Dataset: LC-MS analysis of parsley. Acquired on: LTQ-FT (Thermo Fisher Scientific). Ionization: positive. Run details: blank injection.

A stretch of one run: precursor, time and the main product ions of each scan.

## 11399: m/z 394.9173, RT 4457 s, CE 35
data <- data.frame(mass_to_charge = c(348.3267, 349.3131, 353.3850, 358.7148, 377.3792),
  int = c(5, 5, 5, 4, 100))

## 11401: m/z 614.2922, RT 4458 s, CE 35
data <- data.frame(mass_to_charge = c(479.2076, 539.3590, 549.3954, 555.2816, 568.4376, 582.7658, 595.4274, 596.3343, 597.3058, 605.2620),
  int = c(11, 12, 14, 11, 24, 20, 42, 100, 12, 19))

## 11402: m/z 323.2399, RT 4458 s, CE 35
data <- data.frame(mass_to_charge = c(135.0869, 149.0577, 163.2021, 169.1455, 183.1350, 225.2586, 245.2793, 287.2388, 305.3427, 308.3787),
  int = c(18, 15, 10, 11, 16, 10, 12, 17, 100, 11))

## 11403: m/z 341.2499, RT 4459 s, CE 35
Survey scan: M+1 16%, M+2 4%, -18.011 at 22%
data <- data.frame(mass_to_charge = c(135.0758, 247.2957, 323.2646, 324.3051),
  int = c(5, 6, 74, 100))

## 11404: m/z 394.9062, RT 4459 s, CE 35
data <- data.frame(mass_to_charge = c(376.3272, 377.2968),
  int = c(14, 100))

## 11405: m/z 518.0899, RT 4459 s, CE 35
data <- data.frame(mass_to_charge = c(235.2008, 296.3277, 357.1456, 387.4783, 471.1959, 487.1176, 499.5099, 500.3369, 503.5670, 509.8608),
  int = c(21, 98, 18, 23, 44, 20, 100, 42, 19, 19))

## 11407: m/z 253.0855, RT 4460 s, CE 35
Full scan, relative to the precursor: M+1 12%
data <- data.frame(mass_to_charge = c(129.0528, 150.9932, 151.9667, 184.9106, 197.0926, 225.1896, 235.0983, 238.0922, 239.1671),
  int = c(7, 100, 6, 4, 5, 12, 4, 15, 9))

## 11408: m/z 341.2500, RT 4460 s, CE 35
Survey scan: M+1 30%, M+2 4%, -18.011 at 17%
data <- data.frame(mass_to_charge = c(247.3084, 323.2826),
  int = c(6, 100))

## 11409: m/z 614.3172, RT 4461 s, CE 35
data <- data.frame(mass_to_charge = c(367.2390, 531.3596, 536.7351, 557.4127, 567.8423, 577.4825, 582.5085, 595.4311, 596.5104, 597.4611),
  int = c(16, 12, 12, 12, 26, 10, 11, 45, 100, 16))

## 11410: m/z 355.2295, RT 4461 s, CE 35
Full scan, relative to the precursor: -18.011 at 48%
data <- data.frame(mass_to_charge = c(261.2597, 267.0798, 313.7382, 326.3932, 327.3583, 331.7294, 337.3123),
  int = c(4, 5, 28, 57, 11, 4, 100))

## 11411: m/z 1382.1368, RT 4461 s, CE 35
data <- data.frame(mass_to_charge = c(608.9380, 696.9067, 1042.2668, 1076.4661, 1100.2352, 1126.6842, 1182.1816, 1298.1786, 1303.2871, 1342.4780),
  int = c(22, 100, 59, 22, 53, 45, 93, 59, 34, 42))

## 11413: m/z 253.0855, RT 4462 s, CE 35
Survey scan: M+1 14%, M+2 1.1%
data <- data.frame(mass_to_charge = c(129.0658, 151.0364, 152.0481, 165.1229, 179.1131, 197.1212, 225.1119, 235.1989, 238.0291),
  int = c(5, 100, 12, 4, 6, 6, 12, 7, 13))

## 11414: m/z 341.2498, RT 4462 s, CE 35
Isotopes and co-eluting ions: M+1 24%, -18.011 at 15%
data <- data.frame(mass_to_charge = c(135.0729, 323.2640),
  int = c(4, 100))

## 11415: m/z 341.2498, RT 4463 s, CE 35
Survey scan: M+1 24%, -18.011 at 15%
data <- data.frame(mass_to_charge = c(307.3151, 314.3716, 325.3391),
  int = c(5, 8, 100))

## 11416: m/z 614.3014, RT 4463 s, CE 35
data <- data.frame(mass_to_charge = c(463.0853, 553.5413, 563.9818, 565.3874, 567.8194, 578.2171, 583.0131, 595.4167, 596.3452, 597.2634),
  int = c(18, 16, 16, 15, 51, 35, 16, 100, 96, 25))

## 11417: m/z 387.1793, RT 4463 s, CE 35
data <- data.frame(mass_to_charge = c(118.9445, 126.9248, 263.1096, 265.0892, 281.2208, 326.3740, 340.3900, 341.4211, 368.3540, 369.3438),
  int = c(21, 14, 22, 32, 36, 35, 77, 19, 34, 100))

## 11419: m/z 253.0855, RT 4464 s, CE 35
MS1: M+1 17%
data <- data.frame(mass_to_charge = c(129.0359, 151.0264, 152.0306, 167.0555, 197.1017, 225.1678, 226.2437, 235.1342, 238.0595, 238.9954),
  int = c(8, 100, 11, 5, 11, 9, 5, 8, 14, 5))

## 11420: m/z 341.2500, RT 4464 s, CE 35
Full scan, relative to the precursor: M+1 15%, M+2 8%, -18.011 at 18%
data <- data.frame(mass_to_charge = c(323.2799),
  int = c(100))

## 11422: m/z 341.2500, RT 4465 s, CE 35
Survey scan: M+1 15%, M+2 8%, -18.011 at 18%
data <- data.frame(mass_to_charge = c(325.3161),
  int = c(100))

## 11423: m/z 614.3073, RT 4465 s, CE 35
data <- data.frame(mass_to_charge = c(533.5245, 568.0463, 568.8165, 569.4193, 578.3984, 586.9324, 595.6043, 596.4140, 597.5275, 611.4257),
  int = c(40, 49, 64, 36, 47, 42, 100, 83, 48, 35))

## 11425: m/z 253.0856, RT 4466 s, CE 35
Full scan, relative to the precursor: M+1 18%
data <- data.frame(mass_to_charge = c(129.0576, 151.0850, 152.0510, 167.0832, 225.1686, 238.0256),
  int = c(8, 100, 15, 4, 9, 13))

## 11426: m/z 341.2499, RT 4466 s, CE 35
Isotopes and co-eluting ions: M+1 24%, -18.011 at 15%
data <- data.frame(mass_to_charge = c(307.1463, 325.3257),
  int = c(5, 100))

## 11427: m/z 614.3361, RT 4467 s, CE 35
data <- data.frame(mass_to_charge = c(467.4644, 525.5843, 554.3819, 567.8461, 568.5441, 572.4528, 583.0920, 595.2681, 596.2969, 597.3514),
  int = c(9, 10, 9, 20, 10, 8, 11, 18, 100, 27))

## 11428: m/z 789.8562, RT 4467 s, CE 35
data <- data.frame(mass_to_charge = c(234.1560, 375.3890, 409.2207, 473.4286, 624.6282, 762.5043, 771.2264, 771.8970, 772.6265, 775.8301),
  int = c(34, 51, 30, 29, 33, 75, 100, 78, 92, 27))

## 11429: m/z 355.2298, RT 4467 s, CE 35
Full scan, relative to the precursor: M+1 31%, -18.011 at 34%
data <- data.frame(mass_to_charge = c(243.1734, 261.2366, 266.9678, 313.8694, 336.3079, 337.2955),
  int = c(5, 4, 5, 20, 12, 100))

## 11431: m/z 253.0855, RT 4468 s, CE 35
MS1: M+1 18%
data <- data.frame(mass_to_charge = c(128.9733, 151.0577, 152.0363, 167.1533, 185.1148, 225.1540, 238.0731, 253.0823),
  int = c(3, 23, 3, 1, 1, 3, 3, 100))

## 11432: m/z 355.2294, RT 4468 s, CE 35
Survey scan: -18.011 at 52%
data <- data.frame(mass_to_charge = c(243.2352, 261.2450, 267.0506, 309.3210, 313.3653, 314.0511, 326.3934, 330.8401, 331.7607, 336.8083),
  int = c(9, 9, 8, 5, 13, 26, 100, 4, 8, 70))

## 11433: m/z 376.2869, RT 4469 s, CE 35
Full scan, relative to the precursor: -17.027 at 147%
data <- data.frame(mass_to_charge = c(312.7361, 316.3042, 333.0685, 334.8318, 341.3005, 353.1254, 357.2062, 358.3598, 359.3349, 367.4551),
  int = c(22, 16, 26, 27, 20, 22, 33, 100, 81, 18))

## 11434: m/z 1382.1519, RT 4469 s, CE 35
data <- data.frame(mass_to_charge = c(1011.0262, 1015.0321, 1171.3063, 1362.3544),
  int = c(100, 56, 32, 30))

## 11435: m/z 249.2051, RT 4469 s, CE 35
data <- data.frame(mass_to_charge = c(100.9165, 115.0307, 116.8635, 171.0987, 173.1159, 174.9636, 193.1026, 207.1235, 208.0770, 231.2890),
  int = c(9, 21, 7, 6, 100, 6, 11, 10, 19, 26))

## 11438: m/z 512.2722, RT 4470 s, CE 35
data <- data.frame(mass_to_charge = c(391.0648, 466.3364, 468.4229, 477.3488, 482.8148, 484.6797, 493.3098, 494.4164, 495.4457, 498.5750),
  int = c(24, 19, 32, 16, 17, 25, 34, 100, 22, 25))

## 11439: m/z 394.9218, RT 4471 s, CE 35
data <- data.frame(mass_to_charge = c(376.3703, 377.3315),
  int = c(16, 100))

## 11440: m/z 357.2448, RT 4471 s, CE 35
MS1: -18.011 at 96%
data <- data.frame(mass_to_charge = c(245.2210, 263.3198, 296.2939, 314.3672, 315.8585, 321.3091, 328.6822, 339.3460, 340.4046),
  int = c(7, 7, 6, 5, 6, 8, 4, 100, 7))

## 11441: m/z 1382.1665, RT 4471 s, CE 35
data <- data.frame(mass_to_charge = c(965.5646, 1305.9996, 1325.5054, 1335.0675, 1346.6879),
  int = c(62, 100, 44, 19, 47))

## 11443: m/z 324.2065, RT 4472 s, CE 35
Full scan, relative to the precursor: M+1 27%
data <- data.frame(mass_to_charge = c(268.1835),
  int = c(100))

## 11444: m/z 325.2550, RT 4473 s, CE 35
data <- data.frame(mass_to_charge = c(109.0466, 169.1051, 225.1347, 268.1930, 269.2752, 307.2507),
  int = c(5, 4, 4, 36, 100, 45))

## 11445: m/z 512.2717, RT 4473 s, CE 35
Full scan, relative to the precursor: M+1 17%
data <- data.frame(mass_to_charge = c(337.0553, 340.6898, 386.3787, 407.1145, 470.9600, 473.8157, 480.0071, 481.3502, 494.3929, 495.5192),
  int = c(14, 12, 13, 12, 9, 17, 10, 10, 100, 17))

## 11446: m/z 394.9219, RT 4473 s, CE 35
data <- data.frame(mass_to_charge = c(337.1595, 376.4384, 377.4021),
  int = c(4, 15, 100))

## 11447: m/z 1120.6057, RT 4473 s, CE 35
data <- data.frame(mass_to_charge = c(389.0905, 638.2437, 678.2825, 758.1027, 835.7373, 847.2164, 860.5944, 1073.7529, 1092.6393, 1102.6101),
  int = c(49, 58, 47, 72, 91, 63, 50, 49, 100, 60))

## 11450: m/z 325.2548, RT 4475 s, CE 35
data <- data.frame(mass_to_charge = c(108.9662, 247.2028, 268.1558, 269.1927, 307.2870),
  int = c(4, 15, 34, 100, 43))

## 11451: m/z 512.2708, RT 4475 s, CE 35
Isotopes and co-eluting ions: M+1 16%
data <- data.frame(mass_to_charge = c(191.1499, 293.2152, 363.3634, 465.7488, 471.0907, 484.0825, 489.5274, 493.4130, 494.3847, 495.4588),
  int = c(10, 11, 11, 10, 15, 10, 13, 18, 100, 18))

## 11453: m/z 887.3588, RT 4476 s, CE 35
data <- data.frame(mass_to_charge = c(439.3657, 545.5358, 560.9051, 781.9677, 831.8996, 835.4127, 863.8487, 865.9640, 868.6269, 869.4590),
  int = c(24, 24, 21, 33, 24, 21, 44, 52, 100, 80))

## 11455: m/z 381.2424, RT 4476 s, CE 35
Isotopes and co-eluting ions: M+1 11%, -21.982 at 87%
data <- data.frame(mass_to_charge = c(363.2339),
  int = c(100))

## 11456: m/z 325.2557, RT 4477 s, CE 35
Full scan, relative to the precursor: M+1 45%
data <- data.frame(mass_to_charge = c(108.9868, 123.0125, 143.0603, 151.0746, 171.2121, 197.0331, 211.2360, 268.1212, 269.1804, 307.2565),
  int = c(6, 4, 5, 4, 5, 5, 5, 43, 100, 51))

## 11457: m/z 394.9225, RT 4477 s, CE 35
data <- data.frame(mass_to_charge = c(337.2173, 376.3097, 377.3217),
  int = c(6, 14, 100))

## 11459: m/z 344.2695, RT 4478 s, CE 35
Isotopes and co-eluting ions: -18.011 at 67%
data <- data.frame(mass_to_charge = c(325.2927, 326.3296),
  int = c(60, 100))

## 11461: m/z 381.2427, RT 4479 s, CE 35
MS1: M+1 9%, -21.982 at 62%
data <- data.frame(mass_to_charge = c(362.3781, 363.2866),
  int = c(11, 100))

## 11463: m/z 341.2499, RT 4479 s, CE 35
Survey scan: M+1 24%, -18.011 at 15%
data <- data.frame(mass_to_charge = c(121.0848, 135.1115, 248.2271, 323.3077, 324.3008),
  int = c(4, 6, 4, 95, 100))

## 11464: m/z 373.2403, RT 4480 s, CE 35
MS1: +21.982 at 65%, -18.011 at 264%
data <- data.frame(mass_to_charge = c(143.0047, 184.9010, 281.3036, 311.3352, 327.2252, 331.9040, 337.4006, 340.3788, 355.3226, 357.2210),
  int = c(6, 6, 11, 8, 25, 9, 16, 12, 100, 14))

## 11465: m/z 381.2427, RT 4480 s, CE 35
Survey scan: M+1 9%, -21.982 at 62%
data <- data.frame(mass_to_charge = c(337.3321, 341.7665, 347.3306, 359.7891, 364.3523, 365.3473, 374.1287),
  int = c(5, 10, 4, 5, 12, 100, 7))

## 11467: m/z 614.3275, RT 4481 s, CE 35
data <- data.frame(mass_to_charge = c(309.2060, 489.4184, 540.3229, 568.1939, 581.9325, 585.9480, 595.5858, 596.3449, 597.2408, 598.7263),
  int = c(19, 14, 14, 15, 32, 22, 92, 100, 57, 18))

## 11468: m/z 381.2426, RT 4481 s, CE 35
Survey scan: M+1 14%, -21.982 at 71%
data <- data.frame(mass_to_charge = c(363.2744, 371.3083),
  int = c(100, 4))

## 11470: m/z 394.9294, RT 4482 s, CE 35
data <- data.frame(mass_to_charge = c(335.3647, 348.2780, 349.3584, 377.3051),
  int = c(4, 4, 4, 100))

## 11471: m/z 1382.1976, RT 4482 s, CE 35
data <- data.frame(mass_to_charge = c(956.2327, 1029.9570, 1178.9408, 1323.3547, 1335.3149, 1345.9504, 1367.3977),
  int = c(19, 31, 27, 52, 32, 44, 100))

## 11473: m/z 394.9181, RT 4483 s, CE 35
data <- data.frame(mass_to_charge = c(255.2678, 349.2803, 377.3094),
  int = c(5, 6, 100))

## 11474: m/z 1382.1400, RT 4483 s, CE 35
data <- data.frame(mass_to_charge = c(549.6866, 1013.9764, 1283.9434, 1355.5343, 1359.2507, 1363.7061),
  int = c(32, 26, 23, 14, 53, 100))

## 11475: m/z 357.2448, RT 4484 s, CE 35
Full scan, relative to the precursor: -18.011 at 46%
data <- data.frame(mass_to_charge = c(245.3098, 263.2363, 296.3641, 314.3239, 321.1557, 339.3161, 340.2807),
  int = c(6, 5, 4, 5, 9, 100, 6))

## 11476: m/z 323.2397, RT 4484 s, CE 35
data <- data.frame(mass_to_charge = c(121.0060, 135.0331, 149.1864, 183.2030, 185.0838, 245.2873, 247.2896, 253.0835, 267.1498, 305.3314),
  int = c(22, 16, 21, 15, 10, 27, 21, 11, 10, 100))

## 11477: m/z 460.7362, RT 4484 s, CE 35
data <- data.frame(mass_to_charge = c(265.2717, 387.0267, 397.3391, 414.3363, 415.1911, 419.4558, 424.1576, 425.2980, 442.2547, 443.3582),
  int = c(12, 8, 39, 47, 14, 10, 11, 30, 100, 51))

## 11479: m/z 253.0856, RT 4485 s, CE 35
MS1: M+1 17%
data <- data.frame(mass_to_charge = c(129.0059, 151.0617, 152.0860, 197.0018, 225.1527, 235.0806, 238.1426, 239.0970),
  int = c(13, 100, 5, 7, 9, 12, 17, 4))
